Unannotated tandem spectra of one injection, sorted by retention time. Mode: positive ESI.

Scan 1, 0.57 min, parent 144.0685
84.0614,500 85.0427,218 86.0893,139 93.0141,110 111.9951,431 112.0897,108 113.0016,999 114.0036,161 126.0089,157 133.0316,117

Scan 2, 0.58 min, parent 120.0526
69.9075,72 77.0192,249 78.0231,103 90.0230,122 91.0311,950 102.0221,362 103.0291,999 104.9210,87 118.0358,510 120.0501,140

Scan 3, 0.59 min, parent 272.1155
84.0650,327 110.0516,295 110.0767,252 112.0676,272 116.0513,502 120.0613,451 128.0478,249 129.0809,459 134.0401,324 169.1047,999

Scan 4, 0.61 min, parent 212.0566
103.0375,127 120.0601,159 123.0476,297 123.0685,127 124.0551,917 134.0372,993 135.0394,197 145.0556,147 149.0808,144 152.0461,999

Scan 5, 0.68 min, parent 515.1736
127.0680,220 155.0602,327 171.0527,339 186.0973,319 189.0969,243 242.0799,483 302.0930,999 341.1332,186 416.1535,248 513.1942,430

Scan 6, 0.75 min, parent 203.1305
84.0761,217 86.0921,999 103.0487,529 110.0629,231 118.0570,255 120.0762,335 127.0454,221 130.0090,231 130.0561,217 141.0575,228

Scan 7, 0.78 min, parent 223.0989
91.0505,41 93.0652,25 103.0495,190 104.0516,22 119.0436,39 120.0757,999 121.0783,104 131.0419,22 136.0698,80 166.0818,26

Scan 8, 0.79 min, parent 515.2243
127.0801,169 129.0960,78 155.0747,322 169.0886,101 186.1160,257 189.1150,86 205.0746,174 229.1081,124 302.1219,999 303.1251,181

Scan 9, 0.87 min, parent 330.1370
86.0883,172 116.0594,871 127.0748,456 141.0889,249 142.0729,506 155.0659,126 169.0829,202 175.1040,143 186.1053,198 187.0904,999

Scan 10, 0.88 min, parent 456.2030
127.0740,175 129.0551,190 129.0903,166 143.0676,412 171.0607,999 188.0533,417 189.1058,233 242.0921,506 359.1595,712 456.2022,735

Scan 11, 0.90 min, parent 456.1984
118.0740,258 129.0516,265 129.0890,247 143.0671,377 171.0590,999 188.0520,308 189.1038,257 242.0893,632 359.1556,715 456.1985,646

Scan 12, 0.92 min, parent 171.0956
77.0290,237 80.0424,197 96.0678,148 114.0828,162 115.0415,402 121.0630,137 134.0475,999 135.0478,165 142.0477,202 152.0523,165

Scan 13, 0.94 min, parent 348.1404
120.0674,999 125.0569,752 143.0671,496 144.0502,542 146.0454,503 171.0583,754 188.0510,652 189.0688,539 201.1019,572 257.1226,524

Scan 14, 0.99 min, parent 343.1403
116.0532,149 130.0465,884 132.0612,121 153.0439,316 155.0600,647 170.0356,279 284.0991,999 285.1028,126 326.1162,94 343.1393,311

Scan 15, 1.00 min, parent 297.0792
84.0312,38 120.0651,121 126.9868,40 136.0428,944 137.0463,76 144.9964,38 162.0550,41 164.0697,999 165.0725,122 166.0659,39

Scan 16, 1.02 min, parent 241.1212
84.0329,596 86.0840,633 103.0381,230 112.0587,380 113.0182,219 121.0469,859 123.0753,396 129.0480,567 197.1002,999 198.1029,199

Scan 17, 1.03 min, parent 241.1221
84.0332,706 84.0686,261 86.0844,328 103.0406,421 112.0592,319 121.0484,862 129.0485,370 137.0519,356 197.1009,999 225.1274,226

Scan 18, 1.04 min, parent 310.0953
84.0680,369 110.0555,699 120.0640,999 129.0851,496 137.0057,380 146.0398,337 152.0515,379 207.0811,807 253.0826,397 310.0964,979

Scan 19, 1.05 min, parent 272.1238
98.0469,397 126.9893,344 127.0688,802 144.9969,226 183.1247,955 184.1297,323 198.0186,233 211.1158,999 212.1185,379 215.1092,537

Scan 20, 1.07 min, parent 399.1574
86.0454,221 140.0452,262 143.0574,505 155.0547,147 171.0481,526 189.0564,167 189.0927,247 286.0915,184 302.1212,999 399.1559,332

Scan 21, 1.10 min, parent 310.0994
110.0570,999 120.0657,860 129.0864,356 136.0446,824 137.0076,493 166.0623,407 207.0842,374 253.0832,496 293.0756,425 310.1000,876

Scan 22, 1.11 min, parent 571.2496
127.0815,221 132.0599,133 155.0757,364 187.0642,200 187.1009,97 229.1096,999 230.1123,145 281.1360,204 286.1293,345 310.1247,119

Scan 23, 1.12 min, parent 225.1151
91.0497,378 118.0591,243 119.0441,752 120.0758,602 123.0402,357 124.0701,404 134.0903,433 136.0700,999 152.0653,417 210.0668,308

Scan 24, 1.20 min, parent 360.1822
84.0793,79 116.0700,98 137.0234,999 138.0269,125 171.0762,94 194.0818,816 195.0869,87 282.1815,68 285.1439,80 302.1698,157

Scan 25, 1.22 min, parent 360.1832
120.0821,52 137.0234,999 138.0265,87 171.0765,63 184.0978,52 194.0819,782 195.0831,94 282.1810,62 285.1436,101 302.1708,107

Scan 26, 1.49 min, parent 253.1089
120.0757,52 123.0633,83 124.0717,365 134.0564,213 135.0597,49 152.0661,999 153.0691,99 154.0662,57 167.0648,84 194.0758,57

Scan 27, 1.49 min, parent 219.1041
103.0488,62 107.0459,41 115.0498,40 117.0636,84 128.0436,33 130.0599,49 143.0689,211 144.0762,999 145.0787,171 154.0605,39

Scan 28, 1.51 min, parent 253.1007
120.0750,108 124.0668,650 125.0169,92 134.0516,376 152.0610,999 153.0639,151 167.0592,168 182.0729,103 194.0682,114 253.1001,105

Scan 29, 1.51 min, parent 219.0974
103.0465,53 107.0388,53 110.0623,72 117.0626,77 128.0444,50 130.0555,115 143.0643,189 144.0722,999 145.0746,213 173.0603,52

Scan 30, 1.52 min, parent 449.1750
120.0734,254 129.0939,129 144.0703,171 171.0650,275 239.0841,152 253.0997,139 336.1325,567 337.1367,135 405.1943,122 449.1727,999

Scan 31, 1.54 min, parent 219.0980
98.0511,63 103.0456,108 118.0565,63 130.0531,88 139.9903,63 143.0660,314 144.0716,999 145.0757,229 156.0694,82 219.1007,59

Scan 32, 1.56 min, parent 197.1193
98.0536,337 100.0698,110 124.1047,436 137.0632,82 141.1301,98 153.0573,240 154.0653,999 155.0684,94 169.1242,162 197.1179,289

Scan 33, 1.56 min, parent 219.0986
103.0473,98 115.0482,82 117.0615,92 118.0580,69 130.0555,119 133.0638,66 143.0642,149 144.0732,999 145.0759,296 173.0622,71

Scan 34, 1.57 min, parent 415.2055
114.0846,225 116.0632,177 129.0950,203 142.0781,156 144.0722,313 219.0984,999 255.1304,248 298.1705,168 316.1799,196 413.2268,430

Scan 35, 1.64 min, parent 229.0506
108.0374,198 125.0625,94 128.0973,52 158.0174,553 159.0197,82 186.0468,56 212.0246,999 213.0273,129 214.0212,49 229.0509,82

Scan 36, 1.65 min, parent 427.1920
114.0836,426 127.0780,999 132.0565,283 142.0761,334 155.0721,529 181.0861,218 209.0796,280 229.1035,668 253.1015,317 286.1234,325

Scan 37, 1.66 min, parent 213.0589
84.0741,459 109.9826,402 134.0593,395 142.0087,371 159.0343,358 159.0534,999 161.0450,344 170.0224,435 187.0496,753 197.1133,432

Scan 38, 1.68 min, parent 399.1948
116.0608,570 127.0780,342 143.0715,273 171.0648,577 173.0804,521 189.0739,283 189.1109,314 201.1078,308 213.0587,565 302.1503,999

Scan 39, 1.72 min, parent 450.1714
154.0357,90 239.0827,321 251.0841,125 318.1179,88 320.1336,133 336.1285,999 337.1307,218 405.1845,152 431.1601,100 450.1720,490

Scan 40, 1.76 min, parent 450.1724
239.0836,331 251.0829,158 318.1194,90 320.1328,83 336.1294,999 337.1312,195 377.1528,75 405.1829,103 431.1602,84 450.1719,500

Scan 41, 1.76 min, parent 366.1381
120.0721,403 129.0938,289 137.0148,210 170.0301,420 223.0890,310 237.0619,176 251.0815,202 269.0909,644 299.0675,272 366.1365,999

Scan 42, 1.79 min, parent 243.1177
84.0371,785 86.0904,499 102.0493,272 120.0701,344 129.0542,419 129.0918,261 130.0553,999 131.0614,368 141.0925,361 195.0339,291

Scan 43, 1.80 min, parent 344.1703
86.0930,314 112.0347,199 116.0656,999 136.0714,313 137.0733,178 141.0957,335 155.1134,451 183.1076,194 200.1319,268 201.1177,480

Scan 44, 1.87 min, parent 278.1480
116.0690,208 120.0799,358 127.0891,215 149.0223,322 171.0738,250 175.0890,245 177.1041,186 233.1307,220 261.0867,189 278.1478,999

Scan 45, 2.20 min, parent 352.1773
84.0772,131 110.0670,227 120.0777,161 121.0248,945 137.0194,999 178.0816,557 194.0761,917 282.1758,151 285.1339,159 302.1672,159

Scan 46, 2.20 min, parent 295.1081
86.0577,39 110.0665,42 116.0674,32 119.0322,141 136.0581,999 137.0593,85 159.0875,34 162.0375,343 165.0721,34 236.0657,41

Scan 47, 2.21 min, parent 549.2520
115.0831,505 116.0672,180 181.0933,739 198.1191,352 209.0871,818 226.1132,999 227.1016,182 324.1464,174 341.1713,244 451.2090,164

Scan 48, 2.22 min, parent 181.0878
98.0537,158 107.0551,292 113.9596,161 120.0735,213 121.0697,145 122.0780,375 125.0642,392 135.0841,999 136.0899,329 181.0895,588

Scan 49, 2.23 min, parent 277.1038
84.0401,99 91.0505,89 103.0481,108 120.0739,999 121.0733,96 122.0656,78 130.0562,94 181.0875,130 186.0826,116 218.0947,80

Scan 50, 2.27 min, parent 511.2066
104.0470,178 136.0688,999 146.0553,171 155.0726,250 158.0840,170 175.1097,327 181.0868,171 206.0815,248 321.1380,275 511.2058,850

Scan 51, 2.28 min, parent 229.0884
84.0391,22 97.0718,17 98.0543,31 103.0469,13 114.0480,13 125.0639,635 126.0676,59 153.0940,124 181.0875,999 182.0898,161

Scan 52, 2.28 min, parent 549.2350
115.0797,520 129.0942,122 181.0874,800 198.1137,496 209.0804,999 226.1060,966 306.1272,169 323.1501,199 324.1377,223 341.1638,167

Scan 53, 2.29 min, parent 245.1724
84.0752,379 86.0913,999 120.0747,277 129.0947,451 130.0780,279 140.0421,444 140.0628,281 181.0881,335 201.0095,307 229.0758,267

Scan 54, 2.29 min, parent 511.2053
127.0784,237 136.0677,999 146.0554,153 155.0735,223 158.0834,161 175.1089,337 206.0807,189 213.1107,272 321.1361,327 511.2040,969

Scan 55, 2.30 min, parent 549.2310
115.0786,669 181.0861,881 198.1115,429 209.0788,965 226.1047,999 227.1002,131 306.1217,160 323.1504,174 324.1342,283 341.1605,189

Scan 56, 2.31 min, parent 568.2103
112.0686,774 162.0123,334 171.0660,324 268.0607,416 310.0679,999 422.1157,315 428.1577,324 438.1539,978 474.1641,846 568.2084,892

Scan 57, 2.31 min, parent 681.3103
155.0711,198 189.0758,167 226.1043,148 242.0976,328 244.1143,190 286.1212,317 336.1326,157 339.1423,207 438.2057,164 681.3119,999

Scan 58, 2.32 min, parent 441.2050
116.0635,246 127.0772,95 129.0937,156 169.1248,115 171.0666,96 199.0949,121 201.1109,123 213.1097,999 214.1131,177 227.0904,115

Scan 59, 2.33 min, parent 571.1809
129.0871,125 132.0491,121 155.0635,96 171.0560,178 245.0821,121 286.0703,156 428.1373,117 438.1333,116 474.1387,368 571.1804,999

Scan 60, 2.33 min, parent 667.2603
127.0709,635 155.0634,724 173.0711,310 226.0914,270 372.1414,253 396.1405,497 495.1974,860 496.2001,313 552.2078,287 667.2606,999

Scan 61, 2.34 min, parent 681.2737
155.0629,199 171.0555,231 187.0861,189 242.0850,293 286.1049,371 339.1235,311 341.1403,222 410.1910,213 438.1825,200 681.2736,999

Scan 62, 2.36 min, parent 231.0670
125.0448,156 130.0394,169 143.0438,672 144.0503,201 154.0351,157 156.0491,282 157.0578,219 158.0650,999 168.0472,269 181.0618,233

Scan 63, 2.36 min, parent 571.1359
129.0757,116 132.0387,132 155.0513,167 171.0429,215 245.0641,245 297.0835,103 302.0736,159 428.1055,104 474.1017,284 571.1335,999

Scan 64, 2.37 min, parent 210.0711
91.0351,682 92.0377,95 95.0282,97 103.0333,395 119.0246,602 120.0560,999 121.0582,100 136.0239,267 151.0445,720 152.0477,122

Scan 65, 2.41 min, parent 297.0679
84.0572,407 110.0445,497 120.0514,999 121.0518,370 129.0689,453 130.0305,281 136.0272,307 136.0516,293 161.9988,292 297.0664,253

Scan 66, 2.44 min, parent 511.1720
127.0580,485 141.0705,335 155.0472,999 169.0596,245 183.1090,456 211.0983,216 226.0676,465 286.1120,339 343.1199,272 511.1721,321

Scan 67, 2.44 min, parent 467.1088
86.0763,677 129.0715,398 132.0367,338 141.0709,474 143.0854,334 145.0286,358 169.0595,448 173.0176,446 226.0687,999 311.1383,475

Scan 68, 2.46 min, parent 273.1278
84.0635,39 86.0798,43 94.0460,43 112.0537,999 113.0561,93 126.0661,53 129.0768,60 130.0607,113 172.0635,95 189.0869,175

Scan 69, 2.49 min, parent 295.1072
110.0498,44 120.0578,97 129.0775,40 150.0600,34 170.0321,29 193.0583,49 194.0418,200 195.0470,41 211.0656,68 295.1061,999

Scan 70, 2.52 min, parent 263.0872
103.0330,127 105.0489,159 110.0479,110 116.0490,99 120.0569,999 121.0579,131 130.0602,92 167.0161,91 170.0325,143 263.0854,95

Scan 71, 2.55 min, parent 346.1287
86.0790,92 127.0607,212 132.0752,85 142.0582,618 152.0411,77 169.0640,93 170.0464,88 187.0710,999 188.0750,73 201.0851,74

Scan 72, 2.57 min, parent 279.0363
92.0308,231 108.0229,714 122.0476,100 124.0626,999 125.0638,69 155.9810,283 185.9974,432 204.0040,413 213.0717,294 279.0356,124

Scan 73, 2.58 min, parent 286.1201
86.0417,284 86.0791,356 110.0494,109 127.0619,714 128.0630,130 128.0815,188 129.0773,141 132.0395,999 155.0511,142 229.1090,429

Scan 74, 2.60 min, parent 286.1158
84.0627,124 86.0409,358 86.0791,224 127.0591,999 128.0787,257 132.0376,908 155.0486,252 176.9861,122 214.0518,133 229.1054,516

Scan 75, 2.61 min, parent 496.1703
127.0597,741 132.0382,180 155.0489,966 183.1104,707 211.0986,127 229.0699,999 230.0723,148 286.0792,663 409.1200,127 496.1711,309

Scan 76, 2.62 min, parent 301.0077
84.0247,761 86.0770,609 102.0324,447 110.0468,525 116.0442,373 120.0171,999 120.0546,664 129.0744,611 198.0139,379 211.0421,635

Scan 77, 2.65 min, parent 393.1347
120.0567,928 138.0639,294 141.0744,595 155.0867,238 166.0534,566 169.0637,191 182.0928,901 183.0770,999 200.1001,320 223.0626,317

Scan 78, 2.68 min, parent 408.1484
110.0509,999 120.0583,558 136.0502,579 156.0488,169 164.0782,160 201.0861,166 230.0977,253 235.0775,160 247.0826,150 323.1380,220

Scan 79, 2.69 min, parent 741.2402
132.0414,253 155.0536,220 183.1163,493 211.1042,231 213.0864,226 286.0864,254 343.0999,212 383.1216,691 610.2069,411 741.2394,999

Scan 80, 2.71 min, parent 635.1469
120.0573,443 127.0621,721 155.0519,999 187.0353,219 227.0583,223 229.0755,355 284.0699,535 341.0806,255 460.1313,239 635.1472,456

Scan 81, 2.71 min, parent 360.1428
86.0794,325 102.0353,398 116.0484,268 120.0572,272 129.0775,273 136.9974,212 155.0889,428 183.0773,501 201.0854,999 215.0974,267

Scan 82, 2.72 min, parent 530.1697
127.0624,480 129.0773,782 132.0393,501 155.0520,701 171.0438,499 189.0516,999 215.0979,799 229.0744,552 286.0858,620 371.1566,765

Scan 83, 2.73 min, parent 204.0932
92.0088,20 109.0310,18 119.0170,255 120.0198,23 136.0407,999 137.0248,73 137.0418,56 144.0600,18 148.0382,169 157.0522,25

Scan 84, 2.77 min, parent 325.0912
110.0524,104 120.0619,172 126.0734,74 129.0820,121 147.0694,132 173.0461,139 182.0210,123 191.0527,999 192.0568,107 207.9987,114

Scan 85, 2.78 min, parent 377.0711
120.0565,70 172.0533,196 198.0269,80 200.0430,51 216.0346,109 235.0609,24 243.0406,999 244.0421,114 359.0635,63 377.0716,289

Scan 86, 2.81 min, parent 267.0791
84.0639,387 103.0338,442 120.0569,999 129.0753,560 149.0807,308 152.0430,254 159.0004,258 170.0263,267 196.0552,542 267.0787,275

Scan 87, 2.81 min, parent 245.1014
84.0283,120 84.0632,263 86.0790,961 87.0830,144 110.0462,102 128.0817,999 129.0811,173 156.0703,93 181.0297,92 195.0534,157

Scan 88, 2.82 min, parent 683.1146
125.0457,999 129.0763,478 151.0565,901 155.0501,489 169.0639,774 171.0424,552 213.0816,408 229.0726,435 255.0463,661 299.0650,755

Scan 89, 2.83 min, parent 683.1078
125.0447,855 127.0584,506 132.0378,386 151.0560,999 155.0495,567 169.0625,619 171.0417,414 213.0796,368 255.0436,439 299.0620,637

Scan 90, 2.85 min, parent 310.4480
116.0458,642 129.0745,838 219.0457,503 220.0500,374 247.0348,894 262.0419,818 263.0446,516 264.0574,727 290.0322,382 308.0377,999

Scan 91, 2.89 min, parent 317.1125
84.0614,157 86.0765,223 120.0528,999 129.0721,350 147.0810,244 175.0481,296 188.0325,192 215.0912,176 231.0967,169 259.0859,539

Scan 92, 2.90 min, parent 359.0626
86.0759,999 116.0439,963 120.0522,672 129.0725,358 136.9927,415 175.0786,371 185.1217,597 201.0761,698 217.0832,543 247.0718,356

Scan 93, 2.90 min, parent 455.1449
86.0762,118 102.0299,110 153.0679,129 183.1072,211 188.0281,254 199.0622,999 200.0645,111 201.0750,117 211.0944,139 227.0512,490

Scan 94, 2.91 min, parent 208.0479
98.0362,128 103.0292,257 114.0634,102 120.0522,999 121.0545,103 137.0750,29 138.0953,159 153.0305,34 154.0371,139 183.1050,75

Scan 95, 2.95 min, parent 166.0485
77.0211,122 79.0344,154 91.0328,124 103.0301,824 104.0345,154 105.0469,163 119.0453,120 120.0531,999 136.0695,135 149.0734,214

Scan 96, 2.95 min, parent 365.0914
116.0433,116 118.9885,149 120.0522,173 129.0741,125 140.0381,232 142.0545,113 147.0137,999 188.0303,160 217.0503,115 235.0580,329

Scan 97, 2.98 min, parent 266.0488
101.0034,67 103.0329,211 120.0565,999 121.0572,133 174.0588,66 202.0454,170 219.0481,59 249.0402,111 250.0413,69 264.0594,271

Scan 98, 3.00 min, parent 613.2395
155.0523,492 169.1021,134 226.1123,204 254.1025,999 261.0946,143 325.1619,297 353.1505,249 367.1655,159 514.1887,263 613.2391,341

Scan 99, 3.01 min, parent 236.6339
84.0648,999 85.0669,232 86.0776,189 97.9695,193 109.0569,265 110.0498,268 118.0443,245 129.0788,941 130.0807,212 193.0927,230

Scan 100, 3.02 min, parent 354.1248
105.0479,90 116.0489,999 120.0582,90 129.0771,79 136.0495,72 150.0281,80 151.0106,154 152.0413,84 167.0754,641 203.0675,81

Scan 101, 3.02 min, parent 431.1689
86.0799,272 120.0582,188 129.0775,131 171.0437,193 188.0374,104 197.0912,104 201.0860,999 203.1009,291 227.0471,796 229.0748,198

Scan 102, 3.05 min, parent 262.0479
120.0579,33 216.0281,46 217.0355,683 218.0389,123 219.0505,267 220.0526,32 234.0569,36 235.0417,89 244.0402,38 262.0479,999

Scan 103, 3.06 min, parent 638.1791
120.0573,999 129.0784,281 132.0409,740 187.0356,321 189.0508,373 201.0863,294 229.0751,274 286.0486,236 334.0761,234 394.1183,439

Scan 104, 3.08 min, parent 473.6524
120.0584,999 129.0782,910 130.0610,433 146.0709,471 155.0904,465 171.0481,476 227.0477,833 244.1214,874 245.0842,687 259.1321,428

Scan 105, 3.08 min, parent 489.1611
86.0802,28 120.0587,148 154.0460,66 172.0809,19 217.0939,112 244.0862,27 245.0844,999 246.0869,166 247.0884,17 486.2141,20

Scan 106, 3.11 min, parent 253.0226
90.9506,170 118.0121,161 118.9404,463 120.0587,186 124.0540,433 134.0356,255 140.0436,186 147.0642,216 152.0432,999 175.0290,162

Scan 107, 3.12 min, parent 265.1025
103.0327,127 107.0265,121 110.0480,76 120.0569,999 121.0603,110 144.0502,115 166.0543,194 173.9882,80 191.9946,74 263.0472,109

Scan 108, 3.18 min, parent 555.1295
147.0263,754 224.0402,137 229.1037,183 266.0409,147 278.0381,254 295.0611,999 296.0632,180 407.0876,273 425.0958,223 537.1218,162

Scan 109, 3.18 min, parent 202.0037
117.0309,128 120.0542,155 130.0362,999 132.0518,213 142.0322,195 144.0500,213 148.0438,224 157.0378,139 158.0260,317 186.0487,128

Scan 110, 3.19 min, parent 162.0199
89.0189,77 92.0282,552 105.0459,112 116.0226,266 120.0173,999 121.0211,73 130.0381,60 143.0398,67 144.0134,177 162.0185,219

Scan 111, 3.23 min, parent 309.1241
120.0587,66 146.0343,22 150.0616,55 151.0565,28 177.1084,29 193.0614,36 194.0449,169 211.0694,68 223.1057,51 309.1239,999

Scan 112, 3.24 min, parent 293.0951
103.0337,144 107.0294,90 118.0453,93 120.0592,228 146.0702,999 147.0745,192 192.0683,371 193.0734,140 196.0594,669 293.0941,316

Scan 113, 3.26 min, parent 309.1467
84.0344,125 110.0599,199 120.0671,333 129.0888,139 134.0562,128 144.0677,163 194.0585,210 209.1089,173 223.1176,123 309.1472,999

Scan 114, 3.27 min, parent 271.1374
86.0874,577 87.0884,108 114.0789,323 116.0584,999 117.0593,106 120.0694,261 128.0940,546 156.0877,130 170.0493,108 253.0718,102

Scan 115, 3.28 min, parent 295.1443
84.0743,492 86.0890,299 120.0736,443 139.0764,310 182.0676,999 196.0821,737 238.0596,431 239.0395,583 281.0587,525 295.1437,583

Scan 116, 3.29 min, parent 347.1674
120.0728,221 129.0936,156 130.0570,999 132.0720,85 139.0746,230 159.0807,187 170.0490,159 196.0835,84 234.1119,67 267.1100,60

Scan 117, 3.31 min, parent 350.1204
86.0888,70 110.0594,68 120.0706,237 129.0922,94 130.0538,999 131.0559,198 136.0634,91 159.0789,61 170.0460,77 348.0761,60

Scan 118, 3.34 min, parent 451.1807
86.0887,903 120.0703,999 136.0639,430 143.1064,304 145.0488,711 166.0722,542 173.0404,523 201.1058,315 240.1147,221 258.1237,336

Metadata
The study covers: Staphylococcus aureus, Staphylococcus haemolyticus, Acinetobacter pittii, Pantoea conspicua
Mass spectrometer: maXis
Preparation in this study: 50% MeOH extraction of bacterial isolates; C18 reversed-phase UHPLC, Bruker maXis Impact QTOF, positive mode LC-MS/MS, 5 uL injection.
Study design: Bacterial isolates from the International Space Station were extracted with 50% methanol and profiled by C18 LC-MS/MS in positive mode. The study pairs metabolomic data with metagenomes of each isolate. Runs include isolate samples, solvent and resuspension buffer blanks.
Extract: 50% methanol
Material: bacterial isolate extract
Method: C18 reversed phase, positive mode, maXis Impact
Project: Metabolome vs Metagenome Project
Keywords: Bacteria, ISS
